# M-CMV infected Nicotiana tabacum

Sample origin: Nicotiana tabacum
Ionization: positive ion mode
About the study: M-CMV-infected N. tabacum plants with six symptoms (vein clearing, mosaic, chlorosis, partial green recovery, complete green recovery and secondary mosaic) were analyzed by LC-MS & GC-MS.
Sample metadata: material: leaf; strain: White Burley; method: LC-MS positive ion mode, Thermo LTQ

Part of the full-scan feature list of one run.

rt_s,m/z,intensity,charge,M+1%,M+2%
343,643.6,1.2e4,-,-,-
343,791.8,1.2e4,-,-,-
343,946.0,1.1e4,-,-,-
344,289.4,5.6e4,1,22,-
344,311.4,3.0e4,-,-,-
344,305.3,2.6e4,-,-,-
344,836.3,1.6e4,-,-,-
344,808.3,1.5e4,-,-,-
344,357.4,1.5e4,-,-,-
344,160.4,1.5e4,-,-,-
344,867.9,1.3e4,1,69,-
344,971.9,1.0e4,1,69,-
344,745.8,2.4e4,1,52,-
344,951.9,2.3e4,1,74,-
344,567.7,2.3e4,-,-,-
344,723.8,2.0e4,-,-,-
344,995.0,1.7e4,-,-,-
344,823.7,1.6e4,-,-,-
344,946.9,1.4e4,1,91,-
344,860.7,1.2e4,-,-,-
344,691.5,1.2e4,-,-,-
344,430.7,1.1e4,-,-,-
344,988.9,1.0e4,-,-,-
344,192.3,9.8e3,-,-,-
345,887.1,4.7e4,-,-,-
345,832.2,4.6e4,-,-,-
345,833.2,4.0e4,1,72,-
345,939.0,2.8e4,-,-,-
345,568.6,2.6e4,1,47,-
345,891.8,2.3e4,-,-,-
345,603.8,2.1e4,-,-,-
345,877.8,2.1e4,-,-,-
345,864.3,2.1e4,-,-,-
345,827.8,1.9e4,1,78,-
345,956.8,1.6e4,-,-,-
345,870.8,1.6e4,-,-,-
345,998.2,1.6e4,-,-,-
345,448.4,1.4e4,-,-,-
345,837.6,1.4e4,-,-,-
345,122.9,1.3e4,-,-,-
345,927.9,1.3e4,-,-,-
345,169.1,1.2e4,-,-,-
345,808.7,1.1e4,-,-,-
345,761.7,1.1e4,-,-,-
345,811.7,1.1e4,-,-,-
345,923.1,9.6e3,-,-,-
345,447.4,9.4e3,-,-,-
345,581.3,9.4e3,-,-,-
345,909.9,4.5e4,-,-,-
345,975.7,4.4e4,1,58,-
345,977.7,2.6e4,1,44,-
345,863.8,2.5e4,-,-,-
345,883.1,2.5e4,1,74,-
345,598.6,2.5e4,-,-,-
345,770.7,1.8e4,-,-,-
345,958.3,1.6e4,-,-,-
345,821.8,1.6e4,-,-,-
345,747.9,1.5e4,-,-,-
345,967.7,1.5e4,-,-,-
345,871.9,1.4e4,-,-,-
345,900.2,1.4e4,-,-,-
345,971.4,1.3e4,-,-,-
345,689.8,1.3e4,-,-,-
345,605.9,1.2e4,-,-,-
345,578.9,1.0e4,-,-,-
345,740.7,9.8e3,-,-,-
345,645.2,9.7e3,-,-,-
345,566.9,9.6e3,-,-,-
345,802.7,9.5e3,-,-,-
346,635.7,2.9e4,1,48,26
346,981.9,2.3e4,-,-,-
346,944.2,1.2e4,-,-,-
346,768.6,1.0e4,-,-,-
346,740.0,9.9e3,-,-,-
346,282.4,4.8e4,-,-,-
346,903.8,3.3e4,-,-,-
346,748.7,2.7e4,1,40,-
346,670.8,2.6e4,-,-,-
346,929.5,2.6e4,-,-,-
346,679.9,2.4e4,-,-,-
346,922.0,2.3e4,-,-,-
346,796.7,1.8e4,-,-,-
346,599.5,1.6e4,-,-,-
346,874.7,1.2e4,-,-,-
346,489.0,1.2e4,-,-,-
346,988.2,1.1e4,-,-,-
346,652.9,1.1e4,-,-,-
346,462.3,1.0e4,-,-,-
346,790.7,9.9e3,-,-,-
346,924.5,9.7e3,1,89,-
346,894.0,5.4e4,1,66,-
346,630.5,4.6e4,-,-,-
346,979.9,4.1e4,-,-,-
346,631.5,3.8e4,1,31,-
346,313.4,3.6e4,1,34,-
346,551.5,3.1e4,1,56,-
346,994.1,2.2e4,-,-,-
346,860.1,2.1e4,-,-,-
346,963.1,2.0e4,1,73,-
346,854.3,1.9e4,-,-,-
346,812.7,1.6e4,-,-,-
346,743.1,1.5e4,-,-,-
346,875.8,1.5e4,-,-,-
346,846.0,1.4e4,-,-,-
346,608.6,1.3e4,-,-,-
346,869.6,1.1e4,-,-,-
346,730.0,9.9e3,-,-,-
347,882.2,4.4e4,-,-,-
347,681.5,4.3e4,-,-,-
347,798.0,4.2e4,-,-,-
347,890.6,4.0e4,-,-,-
347,798.7,4.0e4,-,-,-
347,892.9,2.8e4,-,-,-
347,862.6,2.6e4,-,-,-
347,826.7,2.1e4,-,-,-
347,998.8,2.1e4,1,52,-
347,721.1,2.0e4,-,-,-
347,982.8,2.0e4,-,-,-
347,926.9,1.8e4,-,-,-
347,708.5,1.8e4,-,-,-
347,709.8,1.8e4,1,53,-
347,856.1,1.7e4,-,-,-
347,962.6,1.7e4,-,-,-
347,646.8,1.7e4,-,-,-
347,857.1,1.5e4,-,-,-
347,794.5,1.5e4,-,-,-
347,669.7,1.4e4,-,-,-
347,810.6,1.4e4,-,-,-
347,949.8,1.3e4,-,-,-
347,624.6,1.3e4,-,-,-
347,755.5,1.3e4,-,-,-
347,584.5,1.3e4,-,-,-
347,674.8,1.2e4,-,-,-
347,775.3,1.2e4,-,-,-
347,732.5,1.0e4,-,-,-
347,719.7,9.8e3,-,-,-
347,593.3,9.3e3,-,-,-
347,685.7,3.7e4,-,-,-
347,601.5,2.9e4,1,43,-
347,400.4,1.6e4,-,-,-
347,965.0,1.5e4,-,-,-
347,965.7,1.4e4,-,-,-
347,996.0,1.3e4,-,-,-
347,754.7,1.2e4,-,-,-
347,628.8,1.1e4,-,-,-
347,846.6,9.7e3,-,-,-
348,940.6,1.5e4,-,-,-
348,984.8,1.0e4,-,-,-
348,987.8,1.0e4,1,78,-
348,980.9,3.3e4,-,-,-
348,973.9,2.6e4,1,78,-
348,974.5,1.9e4,-,-,-
348,883.8,1.7e4,-,-,-
348,972.9,1.2e4,-,-,-
348,735.9,1.2e4,-,-,-
348,653.6,1.0e4,-,-,-
348,695.8,9.4e3,-,-,-
349,597.7,2.1e4,-,-,-
349,776.3,1.6e4,-,-,-
349,970.7,1.2e4,-,-,-
349,796.0,1.2e4,-,-,-
349,963.9,1.0e4,-,-,-
349,905.1,3.1e4,-,-,-
349,340.6,2.1e4,1,32,-
349,379.4,1.7e4,-,-,-
349,824.7,1.7e4,-,-,-
349,954.4,1.3e4,-,-,-
349,609.8,1.2e4,-,-,-
349,832.9,1.1e4,-,-,-
350,776.8,1.3e4,-,-,-
350,524.6,1.2e4,-,-,-
350,856.8,2.0e4,-,-,-
350,876.3,1.6e4,-,-,-
350,934.2,1.4e4,-,-,-
350,160.4,1.0e4,-,-,-
350,912.8,5.4e4,-,-,-
350,930.1,4.4e4,-,-,-
350,904.1,4.4e4,-,-,-
350,756.8,3.6e4,1,65,-
350,908.8,2.9e4,-,-,-
350,849.8,1.7e4,-,-,-
350,374.3,1.6e4,-,-,-
350,828.0,1.2e4,-,-,-
350,284.4,1.1e4,-,-,-
350,191.2,1.0e4,-,-,-
350,591.5,9.3e3,-,-,-
351,886.6,5.0e4,-,-,-
351,930.5,4.6e4,1,67,-
351,850.8,3.1e4,-,-,-
351,683.9,1.9e4,-,-,-
351,408.4,1.4e4,-,-,-
351,833.9,1.3e4,-,-,-
351,364.5,1.2e4,-,-,-
351,865.9,9.9e3,-,-,-
351,904.8,3.1e4,1,91,-
351,228.3,2.2e4,1,23,-
351,983.6,2.0e4,-,-,-
351,997.0,9.4e3,-,-,-
352,782.8,3.2e4,1,69,-
352,670.6,1.4e4,-,-,-
